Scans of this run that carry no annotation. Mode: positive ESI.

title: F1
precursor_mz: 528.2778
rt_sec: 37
peak_list:
  140.0817: 5
  157.1084: 10
  227.1039: 8
  241.1284: 33
  242.1300: 5
  258.1573: 17
  269.1242: 18
  286.1493: 26
  334.1444: 5
  354.2143: 8
  357.1425: 25
  371.2400: 28
  372.2438: 11
  382.2087: 9
  398.2536: 9
  399.2354: 6
  483.2505: 15
  484.2587: 8
  500.2834: 100
  501.2857: 36
  511.2418: 5
  528.2781: 72

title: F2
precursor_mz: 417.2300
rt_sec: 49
peak_list:
  70.0661: 3
  91.0546: 9
  119.0486: 8
  128.0812: 4
  129.0662: 4
  129.1017: 26
  136.0750: 100
  137.0793: 10
  146.0919: 3
  147.0442: 7
  169.1331: 15
  181.0973: 11
  189.1219: 3
  197.1278: 8
  202.0861: 4
  211.1178: 4
  239.1117: 3
  239.1504: 9
  240.1345: 13
  286.1762: 10
  367.2079: 4

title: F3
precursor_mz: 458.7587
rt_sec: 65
peak_list:
  84.0816: 20
  86.0973: 7
  102.0561: 9
  129.1029: 100
  130.1050: 16
  132.1012: 15
  139.0859: 7
  186.1232: 22
  197.1274: 10
  240.1349: 32
  241.1216: 10
  243.1331: 15
  244.0924: 8
  258.1422: 8
  297.1577: 13
  298.1540: 7
  315.1646: 16
  321.1931: 10
  339.2022: 10
  357.2141: 11
  379.2124: 8
  458.7568: 7

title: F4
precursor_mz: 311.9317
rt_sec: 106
peak_list:
  70.0666: 16
  72.0824: 15
  84.0819: 38
  96.0805: 5
  104.0531: 6
  129.1021: 100
  130.0853: 12
  130.1070: 6
  141.1012: 7
  147.1125: 19
  210.1563: 5
  216.1337: 15
  217.1409: 5
  226.1509: 9
  244.1642: 15

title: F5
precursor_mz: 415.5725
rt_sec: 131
peak_list:
  72.0832: 6
  84.0825: 13
  129.1013: 100
  130.0860: 13
  130.1038: 8
  147.1129: 14
  157.0957: 5
  175.0906: 9
  201.0884: 8
  216.1338: 21
  226.1559: 7
  228.1675: 6
  244.1658: 24
  245.1662: 5
  256.1648: 5
  297.1909: 7
  315.2059: 14
  357.1730: 6

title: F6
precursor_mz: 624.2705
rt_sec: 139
peak_list:
  136.0752: 28
  157.0971: 5
  159.0760: 4
  177.0865: 7
  185.0916: 12
  187.0709: 4
  274.1393: 49
  275.1423: 7
  437.2034: 4
  477.9894: 4
  540.0058: 10
  558.0164: 4
  622.0291: 100

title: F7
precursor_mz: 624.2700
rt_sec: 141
peak_list:
  70.0663: 4
  136.0751: 50
  137.0789: 5
  157.0966: 9
  159.0763: 6
  177.0865: 14
  185.0916: 20
  187.0707: 6
  256.1291: 4
  274.1393: 78
  275.1426: 10
  350.1348: 4
  437.2039: 6
  477.9887: 4
  540.0060: 10
  558.0168: 4
  622.0288: 100

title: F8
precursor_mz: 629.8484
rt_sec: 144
peak_list:
  84.0810: 4
  112.0884: 3
  129.1015: 100
  130.1049: 7
  136.0748: 25
  141.1024: 3
  147.0780: 7
  169.0963: 8
  200.1392: 24
  207.1124: 12
  235.1073: 6
  240.1332: 12
  311.2070: 4
  315.1643: 5
  363.1989: 6
  402.1937: 3
  448.7519: 17
  495.3047: 8
  512.7982: 13
  513.2995: 8
  554.3396: 4
  629.8489: 34

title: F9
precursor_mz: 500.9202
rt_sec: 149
peak_list:
  84.0818: 14
  110.0714: 100
  129.1013: 43
  157.0973: 15
  175.1182: 14
  178.1336: 35
  223.1543: 96
  224.1583: 15
  239.1490: 14
  240.1337: 23
  251.1501: 38
  321.1549: 25
  326.1567: 16
  338.1847: 20
  361.1984: 29
  362.2021: 18
  376.1908: 33
  376.6915: 21
  379.2073: 21
  391.1961: 18
  411.7263: 28
  488.2458: 48

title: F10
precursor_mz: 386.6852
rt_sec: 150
peak_list:
  70.0662: 9
  91.0543: 4
  112.0867: 4
  115.0864: 6
  119.0488: 9
  123.0435: 9
  136.0752: 77
  137.0782: 7
  138.0654: 4
  147.0438: 5
  157.0971: 9
  165.0541: 18
  182.0807: 9
  185.0942: 11
  202.1176: 4
  209.1029: 13
  227.1135: 100
  228.1161: 11
  244.1400: 57
  245.1422: 7
  379.2087: 28
  380.2119: 5

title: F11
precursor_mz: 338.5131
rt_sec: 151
peak_list:
  70.0660: 18
  84.0813: 16
  93.0444: 5
  110.0715: 100
  120.0791: 18
  129.1033: 24
  130.0837: 19
  139.1213: 7
  147.1114: 27
  155.0946: 6
  175.0973: 4
  182.1099: 5
  203.1221: 4
  217.1346: 17
  226.1272: 4
  226.1525: 5
  231.1214: 7
  240.1285: 7
  244.1652: 36
  248.1524: 7
  266.1573: 14
  313.1865: 7

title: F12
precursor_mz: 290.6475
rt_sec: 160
peak_list:
  70.0672: 4
  98.0616: 5
  103.0530: 15
  112.0851: 5
  120.0805: 100
  121.0838: 11
  140.0829: 5
  157.1109: 3
  166.0872: 3
  287.1504: 5

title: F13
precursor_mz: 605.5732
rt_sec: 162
peak_list:
  84.0811: 9
  110.0713: 4
  129.1018: 100
  130.1048: 5
  136.0753: 13
  157.0959: 10
  165.0544: 5
  182.0811: 8
  216.1335: 18
  217.1328: 6
  226.1545: 34
  227.1549: 5
  228.1710: 3
  231.1234: 5
  266.1603: 7
  297.1918: 5
  310.1765: 9
  315.2022: 7
  407.2301: 12
  408.2335: 3
  471.2916: 4
  605.5726: 8

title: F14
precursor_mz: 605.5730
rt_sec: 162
peak_list:
  70.0664: 4
  72.0815: 3
  84.0812: 10
  110.0712: 6
  129.1017: 100
  130.1044: 8
  136.0751: 10
  157.0965: 10
  165.0539: 5
  182.0804: 6
  216.1339: 18
  217.1337: 9
  226.1541: 34
  227.1562: 5
  231.1231: 6
  266.1603: 6
  297.1921: 6
  310.1758: 8
  315.2035: 5
  407.2298: 12
  471.2946: 5
  605.5742: 6

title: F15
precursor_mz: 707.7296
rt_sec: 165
peak_list:
  203.0651: 26
  226.1176: 48
  228.0500: 32
  245.0762: 48
  262.1022: 94
  355.1606: 67
  506.9664: 33
  519.3151: 46
  549.6460: 71
  549.9803: 65
  550.3144: 43
  582.6693: 41
  583.0019: 51
  583.3374: 31
  632.8901: 28
  646.8873: 100
  647.3901: 87
  647.8917: 31
  658.7073: 31
  659.0416: 29
  702.0549: 27
  707.7292: 42

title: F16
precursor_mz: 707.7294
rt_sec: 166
peak_list:
  203.0657: 29
  226.1175: 39
  228.0494: 35
  228.1334: 26
  245.0764: 50
  262.1028: 89
  355.1605: 59
  519.3146: 47
  549.6453: 75
  549.9798: 69
  550.3152: 34
  582.6683: 45
  583.0035: 50
  583.3383: 26
  632.8882: 29
  646.8878: 100
  647.3896: 88
  647.8904: 34
  658.7091: 32
  659.0408: 30
  702.0566: 28
  707.7305: 44

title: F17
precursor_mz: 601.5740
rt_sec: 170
peak_list:
  70.0662: 4
  84.0814: 8
  110.0712: 6
  129.1017: 100
  130.1049: 8
  136.0754: 6
  157.0965: 9
  165.0540: 4
  182.0805: 5
  216.1337: 20
  217.1339: 7
  226.1546: 38
  227.1567: 5
  228.1690: 3
  231.1231: 7
  266.1603: 8
  297.1920: 5
  310.1754: 9
  315.2025: 5
  407.2288: 14
  471.2927: 5
  601.5745: 5

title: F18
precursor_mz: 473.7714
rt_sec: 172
peak_list:
  91.0545: 3
  119.0488: 7
  129.0657: 3
  129.1018: 21
  132.1013: 9
  136.0751: 100
  137.0784: 10
  146.0915: 3
  147.0433: 9
  169.1332: 19
  181.0966: 19
  197.1280: 12
  202.0856: 3
  203.1388: 7
  239.1141: 4
  239.1495: 10
  240.1340: 12
  268.1660: 8
  275.1022: 3
  292.1290: 8
  367.2095: 3
  399.2597: 9

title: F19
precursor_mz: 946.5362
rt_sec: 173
peak_list:
  129.1019: 5
  136.0747: 10
  181.0968: 6
  239.1492: 10
  240.1338: 12
  257.1603: 19
  275.1021: 3
  292.1287: 28
  293.1312: 5
  368.1935: 3
  399.2605: 9
  420.1872: 18
  421.1907: 4
  423.2227: 10
  527.3543: 8
  548.2828: 12
  549.2846: 4
  655.4129: 3
  744.4029: 5
  815.4417: 6
  816.4440: 3
  946.5353: 100

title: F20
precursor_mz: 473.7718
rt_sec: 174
peak_list:
  84.0813: 3
  86.0964: 4
  91.0543: 4
  101.0709: 3
  119.0491: 7
  129.0654: 4
  129.1015: 21
  132.1008: 8
  136.0751: 100
  137.0784: 10
  146.0913: 4
  147.0432: 9
  169.1329: 18
  181.0964: 15
  197.1278: 9
  202.0864: 3
  203.1388: 5
  239.1494: 8
  240.1348: 11
  268.1663: 7
  292.1291: 7
  399.2589: 6

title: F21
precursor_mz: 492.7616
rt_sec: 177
peak_list:
  70.0663: 25
  72.0816: 43
  84.0817: 26
  86.0973: 52
  110.0698: 24
  112.0877: 21
  115.0870: 30
  129.1015: 69
  136.0748: 91
  157.0950: 38
  182.0822: 26
  185.0927: 24
  185.1645: 72
  201.1234: 23
  227.1124: 100
  244.1392: 48
  251.0695: 21
  265.0841: 57
  269.1151: 27
  357.2259: 34
  366.1632: 48
  456.2973: 28

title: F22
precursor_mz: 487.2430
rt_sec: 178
peak_list:
  91.0545: 5
  115.0865: 4
  119.0491: 10
  120.0805: 7
  129.1019: 15
  136.0752: 100
  137.0783: 10
  147.0435: 11
  165.0545: 5
  181.0969: 14
  182.0808: 6
  198.1228: 5
  226.1183: 11
  239.1496: 7
  240.1345: 7
  247.1068: 4
  292.1289: 13
  293.1150: 6
  387.2040: 4
  390.1659: 11
  404.2285: 6
  407.1928: 12

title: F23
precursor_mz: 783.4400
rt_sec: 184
peak_list:
  226.1177: 23
  229.1185: 22
  244.0927: 30
  246.1443: 29
  355.1614: 34
  519.3149: 28
  549.6465: 51
  549.9816: 42
  550.3141: 23
  582.6698: 28
  583.0038: 26
  646.8886: 65
  647.3912: 47
  701.3914: 22
  701.7261: 24
  739.7384: 35
  740.0713: 32
  740.4075: 21
  777.4327: 28
  777.7627: 32
  778.0993: 23
  783.4387: 100

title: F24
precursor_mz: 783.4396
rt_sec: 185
peak_list:
  226.1180: 25
  229.1182: 22
  244.0928: 33
  246.1447: 31
  355.1603: 37
  454.2287: 22
  519.3154: 29
  549.6465: 48
  549.9814: 47
  550.3148: 25
  582.6682: 28
  583.0041: 25
  646.8893: 67
  647.3903: 48
  701.3923: 22
  701.7262: 26
  739.7379: 39
  740.0705: 27
  777.4297: 27
  777.7646: 33
  778.0985: 21
  783.4395: 100

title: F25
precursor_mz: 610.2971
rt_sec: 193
peak_list:
  86.0977: 16
  129.1022: 8
  136.0765: 100
  137.0797: 8
  143.1197: 14
  165.0556: 21
  171.1139: 9
  182.0824: 25
  185.0943: 7
  216.0668: 15
  227.1159: 36
  237.0885: 17
  244.1425: 20
  262.0734: 25
  279.0992: 20
  296.1267: 20
  379.2125: 10
  390.1823: 8
  407.2068: 16
  563.2979: 11
  591.2944: 23
  592.2969: 8

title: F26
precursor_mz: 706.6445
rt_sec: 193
peak_list:
  129.1031: 36
  130.0509: 51
  147.0770: 70
  169.1349: 20
  173.1294: 100
  183.1508: 29
  198.1250: 17
  201.1245: 40
  216.0997: 20
  216.1358: 17
  226.1205: 50
  233.1299: 17
  354.2179: 41
  356.1972: 16
  413.7201: 19
  425.2559: 36
  470.7811: 20
  524.3232: 30
  621.3779: 16
  631.3456: 17
  643.3820: 16
  644.2870: 16

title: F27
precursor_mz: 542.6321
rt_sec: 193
peak_list:
  84.0454: 31
  84.0817: 17
  86.0978: 74
  101.0721: 25
  110.0730: 29
  120.0820: 18
  129.1031: 100
  131.1187: 41
  132.1020: 56
  136.0768: 29
  173.1304: 30
  197.1291: 17
  217.1341: 45
  219.1352: 61
  235.1202: 17
  242.1513: 39
  244.1304: 17
  245.1300: 33
  316.1675: 26
  476.2793: 23
  476.7782: 17
  525.7952: 21

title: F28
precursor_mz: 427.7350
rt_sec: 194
peak_list:
  84.0459: 13
  86.0977: 9
  101.0721: 6
  112.0881: 14
  119.0504: 7
  120.0819: 39
  132.1030: 16
  136.0766: 100
  137.0802: 10
  157.1096: 32
  174.1369: 7
  197.1302: 12
  240.1477: 30
  242.1520: 8
  243.1373: 8
  257.1748: 30
  268.1428: 15
  285.1700: 52
  286.1732: 8
  387.2192: 11
  404.2453: 67
  405.2474: 17

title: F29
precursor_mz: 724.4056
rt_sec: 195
peak_list:
  129.1033: 33
  169.1350: 15
  173.1301: 100
  183.1511: 28
  198.1266: 16
  200.1051: 63
  201.0891: 57
  201.1251: 42
  216.0998: 19
  216.1363: 16
  218.1158: 39
  226.1209: 52
  233.1301: 16
  354.2180: 47
  413.7211: 18
  425.2559: 38
  470.7824: 23
  524.3259: 36
  621.3801: 16
  643.3842: 16
  644.2916: 16
  714.3683: 16

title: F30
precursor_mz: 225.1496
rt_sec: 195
peak_list:
  70.0668: 21
  86.0984: 10
  91.0562: 3
  103.0558: 18
  112.0886: 13
  120.0818: 100
  121.0659: 8
  121.0842: 8
  127.1027: 3
  130.0658: 3
  180.1045: 6
  185.1059: 3
  194.1202: 4
  200.1093: 5

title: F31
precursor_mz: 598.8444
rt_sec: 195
peak_list:
  70.0674: 17
  84.0456: 13
  129.1033: 100
  130.0509: 80
  147.0776: 77
  169.1346: 20
  183.1506: 19
  197.1303: 14
  198.1259: 21
  216.1368: 51
  226.1206: 39
  256.1682: 14
  297.1954: 22
  315.2065: 38
  354.2183: 21
  369.2551: 21
  425.2576: 23
  428.2915: 27
  480.2267: 12
  497.2519: 15
  524.3259: 16
  525.3381: 12

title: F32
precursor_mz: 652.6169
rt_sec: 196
peak_list:
  70.0670: 22
  129.1032: 45
  130.0508: 100
  147.0773: 99
  169.1348: 31
  183.1506: 18
  197.1305: 19
  198.1256: 22
  216.0998: 41
  216.1358: 37
  226.1206: 51
  303.1332: 16
  354.2174: 33
  370.7229: 18
  425.2555: 25
  480.2260: 15
  524.3254: 21
  530.2988: 37
  627.3539: 15
  632.3815: 21
  632.8839: 14
  643.3839: 41

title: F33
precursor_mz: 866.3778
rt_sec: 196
peak_list:
  136.0767: 15
  185.0936: 4
  205.0989: 6
  224.1049: 4
  242.1156: 10
  259.1421: 3
  285.1580: 8
  313.1536: 29
  314.1562: 5
  350.1383: 7
  420.1927: 3
  499.2301: 6
  517.2460: 100
  518.2490: 29
  519.2512: 5
  591.2470: 4
  634.2902: 4
  662.2853: 18
  663.2883: 7
  680.3111: 11
  681.3143: 5
  866.3774: 16

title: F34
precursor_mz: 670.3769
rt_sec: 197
peak_list:
  84.0459: 30
  101.0720: 31
  129.1032: 70
  198.1259: 31
  200.1049: 100
  201.0890: 95
  216.0999: 71
  216.1363: 58
  218.1153: 47
  226.1208: 84
  303.1329: 27
  354.2172: 62
  370.7231: 41
  425.2567: 45
  497.2528: 28
  524.3242: 38
  530.2991: 72
  627.3541: 27
  632.3815: 45
  632.8836: 32
  643.3846: 82
  644.3875: 32

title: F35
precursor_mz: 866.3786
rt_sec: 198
peak_list:
  136.0766: 17
  185.0936: 5
  205.0989: 7
  224.1051: 5
  242.1157: 11
  259.1422: 4
  285.1586: 9
  313.1537: 32
  314.1565: 5
  350.1384: 8
  420.1924: 3
  499.2304: 6
  517.2462: 100
  518.2490: 29
  519.2515: 5
  591.2473: 3
  634.2899: 4
  662.2854: 18
  663.2883: 6
  680.3115: 11
  681.3136: 5
  866.3773: 14

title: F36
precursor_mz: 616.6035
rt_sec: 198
peak_list:
  70.0671: 19
  84.0456: 16
  101.0724: 19
  129.1031: 100
  169.1344: 24
  183.1510: 18
  198.1258: 23
  200.1047: 46
  201.0885: 44
  216.1360: 61
  218.1152: 17
  226.1209: 41
  256.1681: 18
  297.1949: 28
  315.2058: 46
  354.2167: 30
  369.2540: 21
  425.2564: 25
  428.2919: 34
  497.2513: 17
  524.3256: 23
  525.3372: 21

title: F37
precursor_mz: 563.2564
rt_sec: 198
peak_list:
  120.0817: 100
  121.0849: 9
  136.0767: 82
  137.0801: 8
  165.0557: 4
  182.0829: 18
  207.1146: 74
  208.1177: 9
  235.1099: 30
  236.1130: 4
  283.1469: 13
  311.1414: 3
  329.1529: 37
  330.1560: 8
  382.1804: 3

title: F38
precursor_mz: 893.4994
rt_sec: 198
peak_list:
  129.1033: 18
  216.0999: 21
  216.1362: 16
  218.1161: 8
  226.1205: 18
  303.1326: 9
  354.2169: 21
  425.2561: 12
  431.2285: 8
  524.3241: 14
  530.2994: 23
  632.3809: 32
  632.8831: 21
  633.3843: 10
  643.3850: 28
  644.3889: 9
  681.9158: 32
  682.4175: 23
  682.9193: 11
  839.5074: 21
  840.5104: 11
  893.4984: 100

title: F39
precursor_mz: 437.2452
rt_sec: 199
peak_list:
  119.0502: 5
  136.0769: 100
  137.0801: 9
  146.1188: 8
  147.0453: 6
  181.0989: 25
  197.1306: 10
  202.0883: 5
  256.1685: 16
  257.1542: 7
  258.0789: 4
  292.1327: 4

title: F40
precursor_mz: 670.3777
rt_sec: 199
peak_list:
  70.0671: 28
  84.0461: 32
  101.0716: 30
  105.0674: 26
  129.1035: 100
  183.1516: 25
  198.1261: 30
  200.1052: 91
  201.0892: 89
  216.1000: 68
  216.1363: 57
  218.1161: 45
  226.1210: 81
  303.1339: 26
  354.2185: 67
  370.7238: 35
  425.2566: 44
  524.3262: 32
  530.2997: 67
  632.3823: 32
  632.8831: 27
  643.3857: 72

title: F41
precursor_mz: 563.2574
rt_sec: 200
peak_list:
  86.0979: 5
  120.0819: 100
  121.0852: 10
  129.1038: 11
  130.0504: 5
  136.0768: 95
  137.0799: 8
  147.0774: 4
  165.0560: 3
  173.1298: 7
  182.0825: 16
  183.1500: 4
  207.1147: 70
  208.1173: 9
  226.1206: 5
  235.1097: 26
  236.1143: 3
  283.1469: 11
  329.1535: 31
  330.1567: 8

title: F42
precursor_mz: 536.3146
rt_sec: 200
peak_list:
  84.0826: 12
  86.0979: 58
  110.0724: 15
  120.0821: 16
  129.1034: 66
  131.1189: 85
  132.1032: 12
  136.0767: 100
  197.1299: 11
  208.0989: 25
  214.1569: 15
  216.1363: 11
  225.1267: 33
  226.1237: 11
  226.1581: 13
  242.1523: 83
  243.1549: 12
  246.1269: 14
  247.1102: 24
  264.1385: 16
  295.1688: 36
  405.2184: 20

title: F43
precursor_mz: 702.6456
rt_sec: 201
peak_list:
  70.0668: 14
  84.0458: 11
  115.0875: 11
  129.1033: 29
  130.0508: 91
  147.0772: 100
  169.1347: 12
  173.1298: 76
  183.1508: 15
  198.1259: 15
  201.1248: 32
  216.0997: 15
  216.1360: 14
  226.1202: 43
  354.2171: 35
  425.2552: 30
  470.7813: 13
  480.2244: 11
  503.2513: 12
  524.3245: 22
  631.3481: 11
  643.3846: 12

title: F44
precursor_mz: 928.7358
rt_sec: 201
peak_list:
  86.0982: 43
  148.0612: 60
  199.1093: 45
  203.0864: 80
  247.1306: 100
  282.1482: 41
  429.2048: 57
  500.2410: 59
  701.7208: 45
  702.0556: 62
  707.7224: 62
  708.0590: 76
  708.3921: 47
  746.3638: 41
  769.4330: 41
  797.9424: 47
  798.4435: 58
  860.1277: 44
  860.4686: 70
  860.7997: 50
  861.1310: 39
  886.4229: 42

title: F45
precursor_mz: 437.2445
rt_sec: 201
peak_list:
  70.0669: 13
  84.0453: 8
  84.0820: 22
  86.0973: 27
  91.0558: 9
  110.0711: 23
  119.0505: 8
  129.1032: 78
  136.0765: 100
  137.0779: 13
  159.0921: 10
  173.1299: 14
  181.0985: 16
  183.1504: 68
  199.1823: 8
  211.1457: 23
  231.1704: 8
  233.1290: 10
  239.1537: 15
  257.1525: 8
  266.1267: 11
  284.1385: 13

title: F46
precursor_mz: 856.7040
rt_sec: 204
peak_list:
  86.0973: 39
  148.0612: 34
  171.1132: 40
  181.0982: 38
  199.1084: 63
  203.0859: 66
  249.1097: 30
  261.1461: 39
  268.1304: 27
  316.1705: 25
  369.1789: 38
  447.2111: 65
  459.2478: 100
  701.7187: 30
  702.0524: 39
  702.3860: 29
  707.7215: 37
  708.0571: 47
  708.3906: 34
  797.9405: 35
  798.4420: 40
  845.4304: 27

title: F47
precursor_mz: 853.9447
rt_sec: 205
peak_list:
  86.0974: 42
  148.0609: 30
  171.1135: 39
  181.0978: 42
  199.1085: 68
  203.0857: 65
  249.1089: 27
  261.1459: 41
  268.1310: 26
  316.1709: 28
  369.1788: 36
  447.2109: 63
  459.2478: 100
  640.3587: 25
  701.7183: 34
  702.0532: 38
  707.7229: 42
  708.0566: 47
  708.3896: 32
  797.9387: 35
  798.4404: 42
  845.4296: 28

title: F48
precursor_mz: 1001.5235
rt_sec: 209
peak_list:
  287.1496: 2
  304.1758: 1
  415.2092: 2
  416.2138: 1
  432.2377: 1
  439.1982: 1
  534.2829: 1
  562.2802: 1
  838.5106: 1
  839.0088: 1
  888.4389: 2
  889.4407: 1
  921.8563: 1
  922.1910: 3
  922.5266: 2
  922.8583: 1
  997.5566: 1
  997.8883: 3
  998.2239: 3
  998.5542: 2
  998.8945: 1
  1001.5225: 100

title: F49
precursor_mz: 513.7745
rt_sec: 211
peak_list:
  70.0663: 6
  110.0716: 9
  120.0803: 8
  136.0753: 100
  137.0790: 9
  155.0812: 27
  156.0765: 48
  183.1488: 13
  217.1330: 34
  218.1355: 5
  235.1434: 19
  240.1713: 5
  245.1284: 10
  252.1340: 11
  269.1613: 5
  329.1500: 4
  337.2242: 24
  338.2266: 6
  365.2186: 15
  366.2150: 13
  423.2354: 16
  424.2401: 4

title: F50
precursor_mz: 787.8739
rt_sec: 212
peak_list:
  70.0658: 5
  120.0806: 4
  136.0755: 32
  183.1500: 5
  203.1026: 100
  204.1058: 12
  207.1128: 7
  211.1436: 4
  235.1080: 6
  243.1328: 4
  268.1652: 5
  274.1401: 6
  299.1396: 36
  300.1412: 7
  327.1345: 39
  328.1373: 7
  351.2042: 4
  369.2121: 5
  426.2036: 10
  479.2616: 4
  497.2725: 9
  660.3374: 5

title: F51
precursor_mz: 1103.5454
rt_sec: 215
peak_list:
  183.1495: 3
  268.1663: 5
  299.1395: 5
  310.1407: 3
  327.1348: 11
  351.2036: 3
  369.2143: 8
  426.2045: 6
  497.2738: 10
  523.2577: 4
  636.3420: 4
  660.3377: 7
  661.3336: 4
  678.3485: 100
  679.3517: 36
  680.3541: 8
  693.3634: 3
  777.4167: 9
  778.4202: 4
  794.4114: 5
  922.4706: 5
  1103.5455: 36

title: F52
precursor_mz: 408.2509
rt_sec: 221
peak_list:
  136.0759: 100
  137.0788: 7
  146.1171: 10
  235.1445: 18

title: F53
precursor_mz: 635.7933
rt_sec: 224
peak_list:
  136.0756: 50
  146.0601: 7
  147.0438: 8
  159.0917: 21
  167.0816: 10
  181.0966: 18
  188.0707: 100
  189.0734: 12
  205.0974: 45
  206.0992: 7
  224.1026: 12
  229.1188: 8
  242.1142: 16
  275.1033: 7
  276.1342: 9
  285.1548: 8
  292.1295: 29
  300.1562: 10
  313.1510: 15
  350.1348: 8
  517.2419: 18
  591.2819: 8

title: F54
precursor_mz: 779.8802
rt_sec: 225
peak_list:
  70.0668: 7
  120.0817: 10
  136.0761: 27
  157.0979: 13
  166.0873: 12
  183.1500: 11
  185.0928: 26
  211.1447: 7
  235.1451: 28
  253.1196: 21
  263.1398: 13
  268.1671: 8
  332.1631: 7
  350.1733: 100
  351.1768: 22
  369.2160: 9
  386.2430: 4
  421.2111: 8
  479.2645: 5
  497.2743: 14
  632.3463: 5
  660.3408: 9

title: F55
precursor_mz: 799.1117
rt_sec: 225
peak_list:
  120.0816: 15
  136.0763: 22
  166.0862: 18
  169.1353: 17
  177.0546: 16
  185.1651: 21
  213.1603: 13
  226.1197: 14
  233.1291: 26
  233.1660: 24
  235.1452: 31
  237.1254: 13
  261.1241: 21
  261.1599: 28
  265.1552: 14
  279.1358: 100
  280.1393: 15
  358.2151: 13
  411.1945: 18
  414.2386: 13
  539.2536: 24
  667.7849: 14

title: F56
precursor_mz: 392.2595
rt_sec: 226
peak_list:
  86.0979: 19
  103.0556: 3
  120.0820: 100
  121.0851: 11
  233.1674: 21
  245.1886: 6

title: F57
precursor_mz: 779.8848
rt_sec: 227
peak_list:
  86.0980: 7
  120.0819: 24
  136.0770: 10
  182.0826: 5
  185.0939: 4
  226.1214: 3
  233.1672: 100
  234.1705: 11
  235.1462: 4
  245.1882: 25
  253.1211: 5
  261.1624: 86
  262.1653: 9
  292.1328: 4
  350.1744: 15
  351.1785: 3
  386.2093: 8
  392.2589: 37
  393.2615: 7
  414.2406: 5

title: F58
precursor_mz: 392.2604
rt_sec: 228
peak_list:
  86.0981: 18
  120.0822: 100
  121.0854: 10
  233.1678: 19
  245.1889: 6

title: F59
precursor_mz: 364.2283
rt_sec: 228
peak_list:
  86.0981: 6
  120.0822: 100
  121.0857: 8
  146.1188: 15
  191.1204: 20

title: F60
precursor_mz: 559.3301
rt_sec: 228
peak_list:
  72.0832: 17
  86.0987: 37
  120.0823: 36
  129.1033: 30
  136.0771: 100
  183.1151: 12
  183.1518: 26
  185.1664: 82
  186.1701: 13
  200.1419: 19
  213.1620: 30
  216.0995: 15
  226.0853: 12
  228.1355: 20
  244.0963: 45
  244.1304: 14
  253.1682: 16
  305.1644: 19
  322.1926: 26
  358.1408: 26
  435.2779: 26
  548.3635: 18

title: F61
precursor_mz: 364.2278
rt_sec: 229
peak_list:
  86.0979: 6
  120.0820: 100
  121.0853: 8
  146.1193: 13
  191.1195: 15

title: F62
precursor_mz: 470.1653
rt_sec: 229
peak_list:
  84.0459: 3
  130.0509: 6
  162.0924: 6
  182.0286: 100
  183.0318: 11
  184.0253: 4
  192.1035: 18
  194.0656: 6
  220.0811: 51
  221.0820: 7
  222.0958: 9
  238.0922: 78
  239.0952: 12
  240.0902: 4
  255.0468: 4
  285.0567: 5
  304.1045: 8
  323.1094: 55
  324.1125: 10
  325.1075: 3
  395.1325: 23
  396.1342: 5

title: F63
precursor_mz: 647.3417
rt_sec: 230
peak_list:
  70.0663: 28
  84.0463: 48
  84.0822: 25
  86.0983: 63
  101.0711: 16
  102.0568: 39
  110.0724: 49
  129.1036: 100
  132.1031: 53
  136.0770: 62
  159.0937: 35
  197.1308: 34
  201.1068: 21
  215.1405: 27
  226.1214: 48
  240.1376: 22
  242.1546: 44
  243.1362: 75
  355.1717: 16
  472.2439: 17
  515.3531: 33
  515.8563: 18

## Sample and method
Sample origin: Mus musculus
Mass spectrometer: impact
Method: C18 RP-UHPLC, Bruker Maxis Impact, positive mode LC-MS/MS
